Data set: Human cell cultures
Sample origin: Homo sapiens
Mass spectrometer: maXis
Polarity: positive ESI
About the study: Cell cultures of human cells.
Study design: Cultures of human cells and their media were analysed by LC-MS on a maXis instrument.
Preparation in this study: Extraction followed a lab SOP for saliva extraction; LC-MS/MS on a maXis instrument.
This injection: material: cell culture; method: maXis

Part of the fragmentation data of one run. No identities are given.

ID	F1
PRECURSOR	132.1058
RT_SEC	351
Ion m/z           RelativeIntensity
132.104           100
112.978           9
109.618           3
90.507            12
87.448            6
86.098            93

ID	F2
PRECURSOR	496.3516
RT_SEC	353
Ion m/z           RelativeIntensity
478.329           3
185.076           10
184.074           100
125.002           3

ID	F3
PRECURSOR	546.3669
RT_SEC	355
Ion m/z           RelativeIntensity
544.349           9
526.992           6
470.996           7
438.947           5
435.459           3
364.850           9
329.147           4
293.199           5
213.054           7
185.077           14
184.074           100
87.097            6

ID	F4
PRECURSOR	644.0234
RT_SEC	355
Ion m/z           RelativeIntensity
644.018           100
627.038           21
605.903           4
505.197           37
459.239           8
456.954           6
437.274           12
403.193           11
379.753           25
377.255           9
363.167           10
360.999           4
310.319           16
259.007           6
207.097           12
160.199           4
117.069           11
104.105           18

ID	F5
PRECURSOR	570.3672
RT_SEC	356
Ion m/z           RelativeIntensity
570.359           100
554.348           2
553.767           2
552.355           6
529.002           2
471.257           3
440.876           4
388.299           6
386.040           3
381.082           3
311.259           4
307.918           2
294.114           2
258.117           9
184.074           42
183.989           3
125.002           6
104.110           24

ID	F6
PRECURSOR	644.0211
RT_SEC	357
Ion m/z           RelativeIntensity
642.341           31
517.995           66
457.187           59
421.248           43
317.144           67
309.176           100
283.049           56
221.016           28
204.070           31
125.101           69
84.914            52

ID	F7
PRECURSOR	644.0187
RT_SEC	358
Ion m/z           RelativeIntensity
644.015           100
626.987           6
626.263           4
610.234           5
608.408           7
607.278           7
606.058           11
489.187           7
460.991           6
428.953           8
402.859           2
357.143           7
351.933           6
343.089           11
279.129           6
237.119           6
228.903           8
226.906           5

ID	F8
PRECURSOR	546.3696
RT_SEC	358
Ion m/z           RelativeIntensity
544.349           9
530.332           6
529.357           6
523.025           7
505.356           4
392.110           6
364.295           7
361.081           5
358.150           4
321.150           8
310.850           5
284.186           6
185.078           8
184.074           100
183.991           6
105.116           14
104.106           47
101.984           6

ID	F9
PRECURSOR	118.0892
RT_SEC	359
Ion m/z           RelativeIntensity
118.087           100
104.036           24

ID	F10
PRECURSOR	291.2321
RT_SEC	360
Ion m/z           RelativeIntensity
291.231           100
281.910           13
281.320           2
279.327           14
278.744           11
278.223           5
277.921           15
253.017           5
240.100           10
231.087           4
191.080           14
162.947           14
125.001           11
123.119           14
86.095            20

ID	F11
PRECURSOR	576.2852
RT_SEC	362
Ion m/z           RelativeIntensity
523.684           11
519.383           23
519.357           12
518.327           40
518.269           15
496.088           26
467.551           18
461.361           6
460.233           26
459.246           33
429.332           24
409.245           11
387.198           19
355.932           20
332.825           22
301.144           100
257.957           26
146.983           27

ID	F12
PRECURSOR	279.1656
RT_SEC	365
Ion m/z           RelativeIntensity
277.195           7
264.134           10
261.250           8
261.221           9
233.132           13
205.083           9
175.149           13
150.034           24
149.103           3
149.025           100

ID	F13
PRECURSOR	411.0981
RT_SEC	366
Ion m/z           RelativeIntensity
411.099           100
409.372           19
409.182           22
390.091           15
387.155           20
386.221           16
384.077           9
282.057           17
275.145           18
139.010           21
101.059           28
82.946            24

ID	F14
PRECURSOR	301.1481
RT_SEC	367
Ion m/z           RelativeIntensity
299.080           52
293.168           100
283.156           54
282.904           36
277.148           85
258.142           63
242.951           28
159.095           78

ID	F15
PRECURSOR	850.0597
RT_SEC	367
Ion m/z           RelativeIntensity
850.053           50
812.613           11
809.024           20
808.985           21
807.998           100
806.437           9
710.133           10
676.983           15
675.992           17
627.376           14
583.971           15
563.948           21
452.435           12
418.983           11
239.127           13
201.094           17
199.068           11
185.085           10

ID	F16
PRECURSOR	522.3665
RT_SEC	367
Ion m/z           RelativeIntensity
501.159           24
463.231           14
463.079           16
352.293           17
313.212           26
251.120           22
201.949           5
184.074           100

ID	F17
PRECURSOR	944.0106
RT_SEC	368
Ion m/z           RelativeIntensity
941.475           41
897.671           100
896.302           55
889.933           63
686.177           53
657.225           50
625.042           44
608.882           40
577.881           41
545.258           74
531.710           37
521.218           60
456.751           37
451.231           58
369.240           51
214.164           50
191.044           41
126.028           49

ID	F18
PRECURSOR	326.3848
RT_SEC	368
Ion m/z           RelativeIntensity
310.297           53
240.103           61
225.109           30
212.005           98
208.076           83
200.117           98
186.222           100

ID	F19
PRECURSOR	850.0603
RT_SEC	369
Ion m/z           RelativeIntensity
850.052           100
808.990           15
808.000           63
675.993           30
674.901           26
655.992           18
643.999           15
614.051           16
583.961           20
544.364           15
521.957           19
467.974           19
370.158           25
365.183           24
342.028           21
240.148           19
235.084           19
225.130           19

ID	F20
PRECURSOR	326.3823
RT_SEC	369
Ion m/z           RelativeIntensity
324.185           93
310.309           21
291.270           56
286.267           61
285.275           64
261.243           21
242.162           66
197.043           78
186.218           34
151.113           55
144.069           100
135.114           93
113.084           59
111.040           58
95.053            73

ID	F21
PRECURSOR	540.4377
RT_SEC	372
Ion m/z           RelativeIntensity
538.378           12
511.221           9
498.516           16
485.275           22
475.223           10
433.262           6
366.363           17
366.330           8
366.277           13
342.320           14
341.350           16
341.315           9
340.320           100
313.209           24
284.267           15
283.257           16
208.890           11
104.109           19

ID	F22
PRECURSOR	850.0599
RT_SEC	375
Ion m/z           RelativeIntensity
826.977           16
825.939           19
808.993           38
808.007           100
798.576           16
770.674           17
740.340           15
621.871           16
545.336           15
505.103           27
431.952           18
430.244           21
366.206           14
268.008           23
245.938           14
234.976           25
130.070           20
129.108           43

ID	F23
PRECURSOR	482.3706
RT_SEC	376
Ion m/z           RelativeIntensity
482.366           100
480.373           10
480.332           18
444.775           16
443.225           9
435.445           7
376.662           15
375.188           7
307.101           13
270.003           13
235.009           9
184.081           10
151.013           3
121.066           13
104.107           71

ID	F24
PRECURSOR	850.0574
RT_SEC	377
Ion m/z           RelativeIntensity
848.019           8
807.999           100
716.980           7
675.960           8
563.965           11
531.948           10
531.130           8
489.280           8
452.939           11
409.963           10
366.227           8
319.109           7
242.149           8
228.061           10
227.927           7
227.003           9
169.077           10
169.009           9

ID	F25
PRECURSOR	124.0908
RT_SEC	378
Ion m/z           RelativeIntensity
124.090           100
123.092           29

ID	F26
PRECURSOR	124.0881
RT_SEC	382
Ion m/z           RelativeIntensity
124.088           100
124.044           23

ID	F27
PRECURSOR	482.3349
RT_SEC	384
Ion m/z           RelativeIntensity
480.479           12
480.339           11
479.237           30
465.326           17
464.306           37
461.029           20
445.810           16
426.219           17
421.242           14
385.248           18
365.289           21
341.303           100
312.110           27
308.747           17
263.126           27
213.775           16
175.134           30
175.034           18

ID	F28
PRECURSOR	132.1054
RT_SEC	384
Ion m/z           RelativeIntensity
132.103           100
87.946            8
86.099            65

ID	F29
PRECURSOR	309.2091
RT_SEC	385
Ion m/z           RelativeIntensity
307.219           79
307.152           73
258.873           100
253.728           22
243.112           21
222.158           78
191.974           37
109.105           67

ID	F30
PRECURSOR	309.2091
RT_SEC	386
Ion m/z           RelativeIntensity
307.138           53
292.200           83
290.871           100
275.161           60
239.245           16
221.149           26
201.865           55
191.016           58
186.991           57
185.158           90

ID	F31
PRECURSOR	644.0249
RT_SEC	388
Ion m/z           RelativeIntensity
644.016           100
634.880           6
622.811           6
608.833           6
601.606           8
597.051           8
593.977           12
550.954           10
546.870           5
514.984           9
485.250           10
478.119           3
443.247           6
404.901           10
383.663           6
309.269           12
216.122           12
144.823           2

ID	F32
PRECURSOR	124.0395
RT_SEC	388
Ion m/z           RelativeIntensity
99.538            100

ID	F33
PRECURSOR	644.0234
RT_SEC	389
Ion m/z           RelativeIntensity
628.114           28
610.085           36
587.089           100
584.157           74
578.912           67
554.987           55
553.699           20
504.235           33
456.147           42
391.324           68
391.256           45
379.201           47
369.125           59
207.085           82
184.138           51

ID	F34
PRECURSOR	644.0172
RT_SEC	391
Ion m/z           RelativeIntensity
644.010           100
622.039           9
606.213           7
562.501           13
559.959           20
546.928           15
539.994           17
485.252           15
421.064           11
403.967           4
402.763           14
393.181           13
378.105           7
367.160           8
319.101           15
309.188           12
309.083           18
279.235           12

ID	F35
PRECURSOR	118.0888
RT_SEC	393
Ion m/z           RelativeIntensity
118.087           100
77.625            15

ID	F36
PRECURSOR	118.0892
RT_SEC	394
Ion m/z           RelativeIntensity
118.328           2
118.087           100
116.993           5

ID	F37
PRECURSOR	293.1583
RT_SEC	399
Ion m/z           RelativeIntensity
291.235           18
264.097           9
263.107           33
229.944           20
172.021           13
161.062           21
144.051           34
143.049           100
125.038           19

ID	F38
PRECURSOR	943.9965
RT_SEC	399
Ion m/z           RelativeIntensity
943.991           100
941.029           13
937.005           12
922.995           16
857.036           13
820.999           20
643.990           13
514.847           13
481.753           16
475.688           15
445.012           16
381.828           26
325.170           34
320.053           15
319.053           16
312.122           19
310.755           19
300.089           26

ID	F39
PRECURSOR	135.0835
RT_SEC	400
Ion m/z           RelativeIntensity
135.082           100
117.958           6
116.951           3
108.972           1
108.052           4
107.052           20
95.050            13

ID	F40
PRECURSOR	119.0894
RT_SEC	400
Ion m/z           RelativeIntensity
119.087           100
114.981           8
91.058            10

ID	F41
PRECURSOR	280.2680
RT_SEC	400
Ion m/z           RelativeIntensity
280.265           100
263.235           23
262.847           16
246.251           12
245.226           19
210.176           14
209.196           22
194.982           11
189.162           13
185.077           3
182.152           12
175.890           10
165.165           23
163.145           16
155.096           7
109.099           19
105.071           8
97.008            20

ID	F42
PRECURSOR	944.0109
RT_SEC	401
Ion m/z           RelativeIntensity
941.217           45
858.528           59
709.409           38
708.935           41
703.732           64
617.859           52
552.016           70
550.031           61
505.836           52
493.477           38
488.731           44
399.223           53
364.180           53
323.144           100
319.225           45
319.199           55
249.806           62
181.085           87

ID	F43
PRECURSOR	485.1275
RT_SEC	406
Ion m/z           RelativeIntensity
482.408           44
479.975           55
447.026           66
436.879           98
373.089           64
358.072           83
357.972           58
357.097           64
311.109           51
303.056           72
300.059           77
246.929           100
237.155           63
224.070           53
222.084           69
209.029           90
173.015           98
172.060           62

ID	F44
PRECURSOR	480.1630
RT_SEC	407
Ion m/z           RelativeIntensity
421.224           17
392.166           22
372.094           21
371.097           37
307.342           21
301.056           23
299.065           100
297.083           54
285.014           32
281.054           70
265.026           18
226.044           17
224.071           37
223.062           89
222.947           26
195.117           19
168.043           18
121.976           18

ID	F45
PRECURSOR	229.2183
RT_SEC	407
Ion m/z           RelativeIntensity
229.217           100
211.198           20
209.189           23
200.109           16
190.022           14
163.968           10
131.106           5

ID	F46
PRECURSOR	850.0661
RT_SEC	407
Ion m/z           RelativeIntensity
850.054           33
809.018           29
808.003           100
807.650           10
806.907           10
720.836           8
656.980           8
568.546           9
563.950           7
562.893           7
553.729           7
543.964           12
516.297           7
515.988           9
335.155           9
302.910           7
285.139           8
251.901           12

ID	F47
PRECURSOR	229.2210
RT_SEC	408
Ion m/z           RelativeIntensity
229.218           100
212.093           6
211.163           6
112.055           11
103.074           8
97.063            10
85.103            12

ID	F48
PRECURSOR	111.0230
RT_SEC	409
Ion m/z           RelativeIntensity
111.022           72
108.882           30
102.960           17
99.014            99
91.007            85
88.026            100

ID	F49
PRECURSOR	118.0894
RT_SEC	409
Ion m/z           RelativeIntensity
118.088           100

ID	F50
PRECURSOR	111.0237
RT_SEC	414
Ion m/z           RelativeIntensity
99.012            69
97.030            98
89.007            100

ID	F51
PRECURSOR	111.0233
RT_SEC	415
Ion m/z           RelativeIntensity
106.015           32
100.054           17
100.015           48
97.032            61
89.004            100
88.045            36
88.026            69
88.005            47

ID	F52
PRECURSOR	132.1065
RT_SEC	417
Ion m/z           RelativeIntensity
126.962           34
117.958           29
112.021           46
111.029           31
86.096            100

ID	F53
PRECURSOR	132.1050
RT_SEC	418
Ion m/z           RelativeIntensity
132.103           100
114.958           4
113.959           4
110.023           8
109.025           8
107.077           2
104.956           4
101.008           1
100.013           12
86.099            30

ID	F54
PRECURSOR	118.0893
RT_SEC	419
Ion m/z           RelativeIntensity
118.090           100
116.972           23

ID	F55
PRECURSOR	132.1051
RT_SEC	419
Ion m/z           RelativeIntensity
132.102           100
126.961           5
117.955           7
116.969           3
114.886           1
112.022           9
100.013           2
86.096            25

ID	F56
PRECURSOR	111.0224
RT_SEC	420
Ion m/z           RelativeIntensity
109.021           33
107.910           54
100.016           100
98.052            47
98.009            50

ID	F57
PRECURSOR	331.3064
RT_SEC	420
Ion m/z           RelativeIntensity
331.302           100
329.273           19
318.018           25
315.277           18
313.289           40
313.156           7
312.179           13
295.274           21
294.242           16
286.986           24
257.241           14
246.119           8
203.058           24
183.065           22
83.085            25

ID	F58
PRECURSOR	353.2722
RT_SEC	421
Ion m/z           RelativeIntensity
353.267           100
349.310           4
339.955           1
338.333           7
335.300           6
332.304           14
331.306           35
316.061           6
314.309           6
313.284           12
309.133           4
255.014           7
193.083           9
160.985           5
156.184           7
117.075           5
87.047            10

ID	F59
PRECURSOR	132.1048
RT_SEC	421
Ion m/z           RelativeIntensity
115.963           25
87.094            32
86.096            100

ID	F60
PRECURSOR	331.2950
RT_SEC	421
Ion m/z           RelativeIntensity
329.182           5
314.267           12
313.278           53
287.158           5
270.111           5
243.141           14
240.239           26
239.234           100
216.003           8
151.147           2
83.089            8
81.073            11

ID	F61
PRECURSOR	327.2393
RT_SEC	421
Ion m/z           RelativeIntensity
243.884           100
233.893           51
172.030           69
141.117           66
113.059           99

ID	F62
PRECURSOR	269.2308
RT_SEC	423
Ion m/z           RelativeIntensity
244.984           54
240.876           60
233.106           89
178.134           73
158.156           100
126.068           92
84.089            72
83.110            64

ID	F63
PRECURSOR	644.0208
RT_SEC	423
Ion m/z           RelativeIntensity
644.012           100
641.352           10
640.489           6
622.027           4
605.096           8
601.211           3
571.987           8
474.425           10
459.908           6
453.048           6
398.968           7
353.995           4
336.212           11
326.883           3
311.058           9
163.020           9
117.088           2

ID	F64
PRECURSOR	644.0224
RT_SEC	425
Ion m/z           RelativeIntensity
638.434           30
596.596           54
570.436           52
530.377           14
526.129           21
451.399           100
425.992           67
411.987           57
403.823           58
347.260           76
266.062           93
237.108           58
163.090           26

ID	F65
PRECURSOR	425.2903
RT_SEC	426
Ion m/z           RelativeIntensity
425.285           100
403.042           5
377.888           16
374.272           9
355.093           5
351.189           12
259.158           8
237.146           13
168.040           12
135.118           17

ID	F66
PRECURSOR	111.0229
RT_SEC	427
Ion m/z           RelativeIntensity
109.019           100
100.016           99
97.014            19
91.009            79
88.873            34
81.022            12

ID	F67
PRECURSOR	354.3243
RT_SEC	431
Ion m/z           RelativeIntensity
354.325           70
349.312           23
338.306           11
333.289           14
332.303           26
331.300           100
313.302           16
310.313           17
306.981           15
301.289           12
295.286           12
295.264           12
254.296           19
247.044           15
147.091           19
125.139           14
112.130           16
99.066            15

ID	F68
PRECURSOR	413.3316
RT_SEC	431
Ion m/z           RelativeIntensity
413.328           100
411.106           10
411.077           15
407.947           14
395.817           16
355.181           11
351.149           9
307.202           15
258.903           12
248.091           5
239.126           12
225.017           15

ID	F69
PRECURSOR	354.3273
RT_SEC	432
Ion m/z           RelativeIntensity
332.323           20
331.302           100
327.333           13
319.306           15
307.190           10
306.273           18
296.279           14
295.279           10
252.281           12
215.047           4
196.868           2
163.907           10
96.896            14
85.104            12

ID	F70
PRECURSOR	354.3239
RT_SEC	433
Ion m/z           RelativeIntensity
354.320           63
333.307           19
332.311           26
331.305           100
318.212           13
314.294           19
313.291           58
313.077           22
296.293           26
295.268           22
295.082           16
294.134           36
243.937           16
165.100           30
141.080           17
129.074           24
111.062           32
77.006            23

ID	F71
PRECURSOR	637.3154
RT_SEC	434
Ion m/z           RelativeIntensity
637.306           100
592.210           4
582.244           12
581.243           33
567.721           4
544.469           5
526.171           4
525.177           16
500.596           4
469.100           4
450.829           4
393.077           10
351.184           6
338.036           4
337.022           17
239.039           5
227.044           7
223.016           5

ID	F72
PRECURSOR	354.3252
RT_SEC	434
Ion m/z           RelativeIntensity
351.075           4
331.296           100
314.281           14
313.294           19
311.833           17
295.016           13
293.077           13
287.992           13
280.179           16
243.788           4
243.226           14
241.206           20
227.969           7
205.187           15
198.864           13
159.115           19
147.086           19
117.054           13

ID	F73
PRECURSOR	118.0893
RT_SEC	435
Ion m/z           RelativeIntensity
118.086           100
115.963           8
89.453            9

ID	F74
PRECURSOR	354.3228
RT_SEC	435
Ion m/z           RelativeIntensity
354.319           100
352.349           14
352.289           17
340.057           7
339.392           17
338.329           16
332.298           33
331.303           88
331.237           21
314.306           22
313.291           80
306.177           26
292.928           24
279.151           16
253.283           12
173.156           16
147.087           30
85.099            23
